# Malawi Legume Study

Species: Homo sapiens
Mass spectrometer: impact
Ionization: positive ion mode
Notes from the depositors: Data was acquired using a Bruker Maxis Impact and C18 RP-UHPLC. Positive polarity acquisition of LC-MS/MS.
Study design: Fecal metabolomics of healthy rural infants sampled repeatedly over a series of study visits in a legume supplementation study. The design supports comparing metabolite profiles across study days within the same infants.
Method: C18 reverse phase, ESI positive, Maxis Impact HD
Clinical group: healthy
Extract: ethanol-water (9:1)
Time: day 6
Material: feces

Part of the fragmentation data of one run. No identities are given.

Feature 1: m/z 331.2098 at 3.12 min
<mzs>105.034 115.039 123.082 149.038 149.059 150.063 168.036 180.027 222.896 244.046 245.071 269.033 282.127 285.076 300.120 312.190 329.207 331.210</mzs>
<intensities>51 48 53 58 486 101 58 60 46 58 55 46 51 46 48 67 125 999</intensities>

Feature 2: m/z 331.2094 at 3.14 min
<mzs>99.079 117.071 123.042 136.111 149.060 172.062 186.877 218.034 226.075 255.088 299.141 302.275 311.187 312.953 313.149 321.169 329.194 331.211</mzs>
<intensities>16 15 18 14 266 20 14 16 13 17 27 20 15 14 15 17 121 999</intensities>

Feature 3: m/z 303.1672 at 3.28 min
<mzs>85.026 124.074 155.021 157.033 170.007 172.108 180.101 181.110 189.012 193.107 200.076 211.040 230.239 246.045 260.966 267.123 301.153 303.165</mzs>
<intensities>88 171 68 70 83 68 999 98 93 83 68 81 68 73 86 108 68 166</intensities>

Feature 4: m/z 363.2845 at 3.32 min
<mzs>121.067 136.080 147.073 175.102 192.140 194.985 220.944 232.166 248.076 273.102 284.018 291.194 309.204 337.929 344.290 345.172 361.175 363.281</mzs>
<intensities>187 168 150 175 156 187 156 175 225 243 256 268 162 162 175 225 206 999</intensities>

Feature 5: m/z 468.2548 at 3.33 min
<mzs>197.093 211.123 226.140 233.012 237.135 253.038 271.146 285.159 343.163 344.173 401.870 414.287 415.990 421.202 426.120 452.284 466.246 468.250</mzs>
<intensities>88 193 142 98 98 91 95 217 339 999 102 119 156 91 98 105 213 329</intensities>

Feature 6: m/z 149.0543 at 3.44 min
<mzs>77.039 98.989 105.039 110.009 149.058</mzs>
<intensities>106 91 122 69 999</intensities>

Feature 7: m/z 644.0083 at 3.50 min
<mzs>199.127 225.129 257.950 287.139 313.141 339.187 418.488 427.182 441.252 450.304 500.232 507.651 552.919 556.993 581.918 641.347 641.502 644.016</mzs>
<intensities>80 77 77 86 80 86 100 80 100 77 94 80 120 94 77 115 86 999</intensities>

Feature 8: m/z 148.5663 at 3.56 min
<mzs>95.048 105.031 113.036 122.019 130.068 131.081</mzs>
<intensities>413 999 673 413 869 413</intensities>

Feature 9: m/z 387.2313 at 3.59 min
<mzs>88.021 110.072 119.079 121.099 162.972 211.145 225.162 226.011 229.158 242.122 301.208 317.233 353.248 354.269 371.259 378.670 385.186 387.234</mzs>
<intensities>94 114 108 149 94 135 94 97 125 97 101 121 468 166 319 101 101 999</intensities>

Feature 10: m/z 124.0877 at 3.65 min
<mzs>83.058 84.950 96.079 110.030 124.086</mzs>
<intensities>51 48 74 136 999</intensities>

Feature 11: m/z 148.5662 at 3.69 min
<mzs>80.946 84.041 105.033</mzs>
<intensities>215 278 999</intensities>

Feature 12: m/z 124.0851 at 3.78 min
<mzs>84.958 102.967 109.041 112.034 120.980 124.087</mzs>
<intensities>117 49 60 57 36 999</intensities>

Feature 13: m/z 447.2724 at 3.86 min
<mzs>132.914 133.036 152.044 159.104 172.103 202.958 238.051 251.017 266.098 286.946 293.133 307.180 313.110 319.143 323.149 330.045 356.114 357.063</mzs>
<intensities>717 615 717 666 692 768 615 999 820 845 871 641 666 871 692 743 692 717</intensities>

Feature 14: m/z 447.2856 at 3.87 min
<mzs>77.041 141.094 171.070 256.108 257.994 275.150 276.085 292.068 315.006 315.105 343.161 344.814 355.971 359.817 369.085 400.121 413.868 426.117</mzs>
<intensities>946 683 657 868 683 710 631 631 736 999 736 657 815 841 631 736 631 999</intensities>

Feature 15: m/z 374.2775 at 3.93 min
<mzs>157.101 159.119 171.115 173.135 199.159 209.152 211.160 213.165 214.166 227.171 261.187 281.197 319.242 337.257 355.264 356.265 372.264 374.283</mzs>
<intensities>60 81 52 52 58 52 49 176 52 49 66 50 63 85 999 349 104 73</intensities>

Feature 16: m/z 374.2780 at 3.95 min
<mzs>119.055 121.100 159.113 161.134 185.136 227.178 239.177 249.181 259.175 274.138 298.968 305.928 330.953 335.197 337.197 337.251 355.264 356.266</mzs>
<intensities>120 156 156 96 183 99 108 105 108 102 99 114 108 132 129 111 999 312</intensities>

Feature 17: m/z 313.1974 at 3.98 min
<mzs>95.043 113.058 149.037 149.061 157.031 176.021 179.066 187.991 210.117 220.863 222.949 225.180 254.103 263.079 290.167 294.093 305.175 310.199</mzs>
<intensities>55 74 58 999 69 63 80 58 77 58 58 63 63 69 94 69 88 58</intensities>

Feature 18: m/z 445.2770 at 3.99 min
<mzs>125.084 149.060 177.124 193.036 211.123 243.049 271.212 277.030 319.141 331.044 353.254 364.170 379.388 425.162 428.133 443.262 443.322 445.276</mzs>
<intensities>89 122 92 98 79 92 86 89 70 89 70 107 86 98 73 113 101 999</intensities>

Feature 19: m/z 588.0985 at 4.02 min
<mzs>80.053 89.059 133.087 177.113 180.103 199.127 211.122 221.141 237.168 283.107 326.117 343.165 344.112 344.172 345.174 355.279 363.161 450.233</mzs>
<intensities>44 136 112 67 87 57 74 62 53 49 47 999 57 183 92 71 47 53</intensities>

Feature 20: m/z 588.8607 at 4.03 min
<mzs>89.060 133.085 164.068 168.108 177.092 177.110 211.125 215.093 221.143 307.171 343.166 343.249 344.168 466.252 467.229 571.951 586.275 587.284</mzs>
<intensities>88 94 47 38 35 46 45 116 42 43 999 36 174 59 54 36 38 95</intensities>

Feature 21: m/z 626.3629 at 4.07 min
<mzs>117.087 133.087 146.095 185.950 241.946 245.936 247.936 269.932 351.964 413.981 414.981 539.993 541.001 559.007 592.603 622.026 623.032 624.029</mzs>
<intensities>39 133 45 39 49 55 51 54 66 51 41 44 63 45 40 53 999 211</intensities>

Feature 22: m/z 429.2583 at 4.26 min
<mzs>105.034 178.090 193.085 197.054 207.034 239.116 322.906 325.666 329.184 340.106 378.868 391.280 414.253 414.302 418.721 422.899 427.296 429.256</mzs>
<intensities>46 52 52 56 48 48 46 58 58 48 58 48 41 77 81 41 50 999</intensities>

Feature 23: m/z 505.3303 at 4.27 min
<mzs>89.059 117.093 133.086 144.076 146.092 166.090 177.113 188.098 199.112 221.139 248.104 251.077 254.138 265.143 271.127 338.855 503.676 505.333</mzs>
<intensities>145 25 88 46 38 87 40 41 29 34 29 31 25 41 31 28 27 999</intensities>

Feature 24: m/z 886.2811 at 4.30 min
<mzs>87.042 89.057 124.053 131.070 133.085 146.094 155.104 177.114 188.101 199.122 236.128 243.146 451.228 595.046 723.152 882.781 883.778 884.563</mzs>
<intensities>350 356 118 133 999 114 127 309 127 210 111 170 118 127 111 155 164 164</intensities>

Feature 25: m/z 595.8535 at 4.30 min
<mzs>80.053 87.043 89.058 102.067 117.089 124.080 133.085 144.072 146.093 155.098 166.090 168.107 175.096 177.112 188.101 199.124 221.137 243.149</mzs>
<intensities>249 213 942 395 110 488 999 93 334 230 179 177 93 632 127 118 273 116</intensities>

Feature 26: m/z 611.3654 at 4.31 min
<mzs>80.053 87.042 89.058 102.066 124.079 133.084 146.092 155.097 166.089 168.106 177.110 188.100 190.118 199.124 221.136 232.127 243.148 265.163</mzs>
<intensities>213 197 799 275 398 999 297 190 136 184 659 155 97 214 257 103 123 107</intensities>

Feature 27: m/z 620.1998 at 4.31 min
<mzs>80.053 87.042 89.058 102.065 124.079 133.085 146.093 155.098 166.089 177.110 188.100 221.137 245.934 331.949 393.966 475.991 540.000 558.009</mzs>
<intensities>236 214 854 299 314 999 274 250 200 779 280 251 173 153 152 148 344 147</intensities>

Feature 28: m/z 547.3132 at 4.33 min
<mzs>80.053 87.040 89.058 102.066 124.079 131.069 133.083 144.076 146.093 155.099 166.091 168.106 177.110 188.101 199.123 210.113 221.134 243.148</mzs>
<intensities>270 134 844 451 427 120 999 192 321 239 118 220 514 164 255 126 197 97</intensities>

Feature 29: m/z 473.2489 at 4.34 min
<mzs>83.084 133.088 134.086 145.098 149.089 149.134 155.096 163.142 195.134 323.400 352.164 355.257 357.276 358.276 359.275 375.283 377.214 410.120</mzs>
<intensities>64 140 69 58 71 110 83 108 64 58 58 89 999 432 87 163 76 62</intensities>

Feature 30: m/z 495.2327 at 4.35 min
<mzs>89.058 102.065 116.027 133.082 138.077 161.061 166.091 175.086 177.109 210.086 238.108 262.117 281.950 287.147 397.263 398.266 403.727 474.144</mzs>
<intensities>220 95 76 241 74 95 116 68 121 72 76 72 97 83 999 104 78 72</intensities>

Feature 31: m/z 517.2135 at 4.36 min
<mzs>80.055 89.056 102.067 142.938 146.090 171.034 177.109 188.103 221.134 272.214 284.897 296.794 326.146 420.229 448.236 461.861 483.575 517.212</mzs>
<intensities>114 172 99 999 190 120 260 102 126 117 111 111 131 137 126 111 108 642</intensities>

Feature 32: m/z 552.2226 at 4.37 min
<mzs>80.053 89.057 124.078 133.086 146.090 168.102 177.110 395.218 396.223 413.234 414.235 431.244 493.191 494.190 511.199 512.200 529.208 530.212</mzs>
<intensities>174 415 258 390 138 153 241 332 137 564 177 188 260 166 461 112 999 224</intensities>

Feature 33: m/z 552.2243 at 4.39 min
<mzs>80.053 102.065 124.081 133.087 146.092 168.104 177.109 221.135 395.222 413.232 414.247 431.241 493.195 494.195 511.200 529.207 530.209 552.224</mzs>
<intensities>95 82 61 131 85 55 140 70 82 273 61 182 179 52 261 999 204 55</intensities>

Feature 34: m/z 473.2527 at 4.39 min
<mzs>123.113 135.117 136.121 145.101 149.131 163.153 169.122 175.149 185.080 185.134 229.194 357.211 357.274 358.276 375.270 376.282 390.073 402.097</mzs>
<intensities>47 117 42 42 52 48 39 43 39 43 68 68 999 210 89 112 44 43</intensities>

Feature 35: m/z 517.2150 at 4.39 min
<mzs>89.058 102.066 107.072 133.083 142.938 142.975 143.936 160.945 177.105 210.117 276.787 357.279 445.277 492.279 493.134 497.246 509.770 517.214</mzs>
<intensities>127 245 112 310 999 105 115 127 233 149 102 115 118 152 121 118 121 658</intensities>

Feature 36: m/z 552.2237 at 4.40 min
<mzs>80.053 89.058 102.068 124.080 133.082 161.129 166.089 177.113 395.222 413.233 414.240 431.244 493.184 511.199 512.204 529.207 530.210 531.215</mzs>
<intensities>73 58 92 45 173 43 76 80 78 247 80 145 125 285 74 999 303 137</intensities>

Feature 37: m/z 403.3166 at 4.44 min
<mzs>101.058 113.091 121.101 133.100 145.097 147.115 171.113 227.179 233.187 241.191 253.195 257.182 349.291 367.296 368.290 385.308 386.309 403.317</mzs>
<intensities>42 55 50 42 43 57 44 44 46 99 72 64 59 74 52 999 319 357</intensities>

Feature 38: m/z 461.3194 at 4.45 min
<mzs>137.036 145.027 175.147 197.008 267.127 283.108 333.068 356.249 358.280 359.161 401.438 403.125 409.236 409.275 429.971 447.539 457.042 461.318</mzs>
<intensities>58 58 50 48 46 82 58 62 46 46 56 72 60 68 60 48 74 999</intensities>

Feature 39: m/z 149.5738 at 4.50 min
<mzs>99.002 105.032 122.017 132.001 133.101 135.015 138.034 140.964 146.002 146.027</mzs>
<intensities>539 619 619 439 419 419 539 999 419 519</intensities>

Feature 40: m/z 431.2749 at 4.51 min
<mzs>120.085 132.044 156.093 190.175 309.121 320.663 355.176 356.263 371.100 375.281 392.201 393.209 393.243 395.309 422.897 429.253 429.295 431.271</mzs>
<intensities>29 27 28 34 32 30 27 39 27 31 30 29 28 30 36 104 73 999</intensities>

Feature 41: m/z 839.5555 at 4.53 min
<mzs>355.260 356.264 373.270 374.273 426.317 427.320 431.273 432.276 433.279 449.282 465.249 632.410 632.910 818.576 839.555</mzs>
<intensities>128 91 42 51 34 33 999 226 42 64 37 37 23 28 220</intensities>

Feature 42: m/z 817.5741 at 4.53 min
<mzs>199.147 213.163 245.151 337.250 355.260 356.264 357.264 373.271 374.274 375.276 391.281 781.554 799.565 800.567 817.574</mzs>
<intensities>21 38 35 39 999 239 29 715 176 28 60 27 98 51 326</intensities>

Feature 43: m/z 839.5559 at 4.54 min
<mzs>355.260 356.262 373.270 374.273 426.315 427.324 431.272 432.276 433.281 449.283 465.245 632.404 632.907 818.576 839.555</mzs>
<intensities>129 84 62 48 26 26 999 265 41 68 28 29 27 22 201</intensities>

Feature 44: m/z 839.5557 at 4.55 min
<mzs>355.259 356.264 373.271 374.271 426.317 427.321 431.273 432.277 433.279 449.283 632.411 818.586 839.557</mzs>
<intensities>95 96 53 41 30 34 999 242 30 64 29 25 283</intensities>

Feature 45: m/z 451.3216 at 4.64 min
<mzs>143.087 149.131 157.099 158.078 161.133 175.147 201.163 215.177 253.190 255.211 321.256 339.263 399.323 414.297 415.299 417.338 432.308 433.320</mzs>
<intensities>68 59 54 127 80 184 214 69 59 65 129 202 143 999 381 149 271 59</intensities>

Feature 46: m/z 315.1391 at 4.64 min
<mzs>105.032 125.080 147.079 149.059 150.058 166.085 180.080 180.102 188.120 203.017 210.042 240.052 245.117 258.059 294.098 302.152 313.013 313.155</mzs>
<intensities>58 38 43 999 166 44 43 406 50 39 38 84 38 77 39 77 63 48</intensities>

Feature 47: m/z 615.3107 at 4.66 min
<mzs>133.090 202.084 303.051 313.151 314.155 325.156 327.164 365.314 366.326 383.328 384.332 413.238 490.228 493.188 511.203 512.199 613.292 615.307</mzs>
<intensities>151 456 115 856 178 236 132 143 115 305 222 261 214 162 222 121 241 999</intensities>

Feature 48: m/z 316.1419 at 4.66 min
<mzs>85.024 122.062 124.082 149.059 149.136 150.063 151.062 178.053 179.089 179.145 180.101 214.072 222.056 232.047 269.109 292.043 301.157 303.175</mzs>
<intensities>61 61 102 999 59 70 74 88 59 80 250 106 76 86 61 68 84 113</intensities>

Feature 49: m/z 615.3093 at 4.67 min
<mzs>95.084 133.086 146.056 202.081 313.149 314.154 325.148 326.153 365.317 383.328 401.329 413.236 414.233 490.229 511.203 512.221 613.302 615.306</mzs>
<intensities>170 246 146 421 476 335 445 167 153 382 151 177 115 225 153 120 127 999</intensities>

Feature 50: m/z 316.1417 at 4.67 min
<mzs>95.087 114.100 119.085 125.080 149.058 150.060 153.052 180.099 210.042 240.051 242.075 245.942 256.265 264.135 275.211 292.895 314.119 316.143</mzs>
<intensities>54 58 58 105 999 125 64 265 66 187 105 74 58 66 58 56 72 113</intensities>

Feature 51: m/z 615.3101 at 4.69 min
<mzs>124.075 189.095 190.954 202.081 252.096 313.149 325.150 367.160 377.213 383.328 385.327 402.337 413.238 511.194 512.193 529.208 613.295 615.308</mzs>
<intensities>96 101 131 418 98 330 292 88 116 287 128 106 106 350 138 184 231 999</intensities>

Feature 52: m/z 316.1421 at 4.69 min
<mzs>123.114 130.084 149.003 149.059 149.137 165.144 167.088 180.099 206.032 240.062 258.062 263.996 270.949 271.118 285.080 296.950 303.171 316.139</mzs>
<intensities>128 82 122 999 82 89 79 552 92 85 177 95 99 128 118 82 335 115</intensities>

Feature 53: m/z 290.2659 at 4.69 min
<mzs>163.006 176.981 194.923 196.953 219.158 220.906 230.040 230.925 242.245 244.250 254.841 257.096 260.202 285.933 288.268 290.266</mzs>
<intensities>101 65 73 84 65 76 59 45 160 53 79 70 84 79 45 999</intensities>

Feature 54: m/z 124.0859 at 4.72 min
<mzs>83.059 124.085</mzs>
<intensities>38 999</intensities>

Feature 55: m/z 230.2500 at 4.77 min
<mzs>86.988 95.051 105.063 142.963 152.065 165.157 168.064 179.018 183.094 183.179 185.102 193.152 204.096 206.005 206.990 211.118 225.017 230.250</mzs>
<intensities>44 123 41 51 87 56 105 82 74 98 49 72 46 51 56 77 80 999</intensities>

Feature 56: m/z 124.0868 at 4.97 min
<mzs>84.958 124.086</mzs>
<intensities>35 999</intensities>

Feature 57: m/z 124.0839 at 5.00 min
<mzs>107.066 124.086</mzs>
<intensities>34 999</intensities>

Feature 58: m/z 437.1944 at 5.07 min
<mzs>129.095 136.048 164.916 176.108 180.108 181.128 200.120 209.082 225.030 271.104 325.180 336.186 355.248 374.669 377.117 384.328 394.826 437.193</mzs>
<intensities>91 75 98 135 119 112 78 85 81 75 78 108 78 125 75 102 81 999</intensities>

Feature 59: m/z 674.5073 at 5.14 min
<mzs>117.092 168.111 175.131 227.122 233.178 239.116 268.982 363.165 365.130 370.267 467.508 572.192 599.270 600.594 612.295 639.019 658.470 674.512</mzs>
<intensities>262 164 307 147 164 131 127 123 127 115 131 111 151 119 119 135 115 999</intensities>

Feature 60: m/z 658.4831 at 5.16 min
<mzs>80.058 115.070 117.092 175.135 180.117 215.122 233.176 291.216 343.188 358.307 368.882 373.194 399.190 404.207 415.717 431.252 449.254 478.260</mzs>
<intensities>84 108 999 455 84 105 163 195 105 79 79 74 92 79 87 84 82 92</intensities>
